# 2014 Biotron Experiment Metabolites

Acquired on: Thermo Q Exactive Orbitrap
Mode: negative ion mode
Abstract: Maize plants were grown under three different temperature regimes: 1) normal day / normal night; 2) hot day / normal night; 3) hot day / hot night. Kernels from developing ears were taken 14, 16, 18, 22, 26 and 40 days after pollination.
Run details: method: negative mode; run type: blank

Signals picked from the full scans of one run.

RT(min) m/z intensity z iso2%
9.82 140.9861 7.1e4 - -
9.82 251.1288 2.0e4 - -
9.82 171.1027 1.3e5 - -
9.82 379.9215 3.0e4 - -
9.83 482.8761 1.6e4 - -
9.83 244.9392 1.5e4 - -
9.83 91.0267 3.3e4 - -
9.83 141.0193 1.8e4 - -
9.83 208.3836 1.6e4 - -
9.83 190.1164 1.6e4 - -
9.84 164.9474 1.0e5 - -
9.84 455.0717 2.8e4 - -
9.84 179.0348 1.5e4 - -
9.84 148.9495 1.5e4 - -
9.85 189.1132 1.5e5 - -
9.85 257.1004 3.6e4 - -
9.85 414.8897 1.9e4 - -
9.86 144.0454 5.0e4 - -
9.86 325.0880 1.8e4 - -
9.86 96.9597 1.8e5 - -
9.86 230.8996 1.5e4 - -
9.87 91.0127 5.8e4 - -
9.87 113.0104 2.1e4 - -
9.87 155.0714 2.0e4 - -
9.87 174.9813 1.8e4 - -
9.87 91.0213 1.6e4 - -
9.87 307.0774 1.5e4 - -
9.87 193.0900 2.2e4 - -
9.88 239.0897 2.5e4 - -
9.88 248.8997 2.4e4 - -
9.89 146.9610 1.6e5 - -
9.89 143.0349 1.7e4 - -
9.90 243.9467 7.6e4 - -
9.90 140.9861 6.3e4 - -
9.91 112.9604 2.1e4 - -
9.92 376.9023 1.7e4 - -
9.92 132.9917 2.4e4 - -
9.92 135.0199 1.9e4 - -
9.93 199.9358 1.6e4 - -
9.93 288.9362 1.5e4 - -
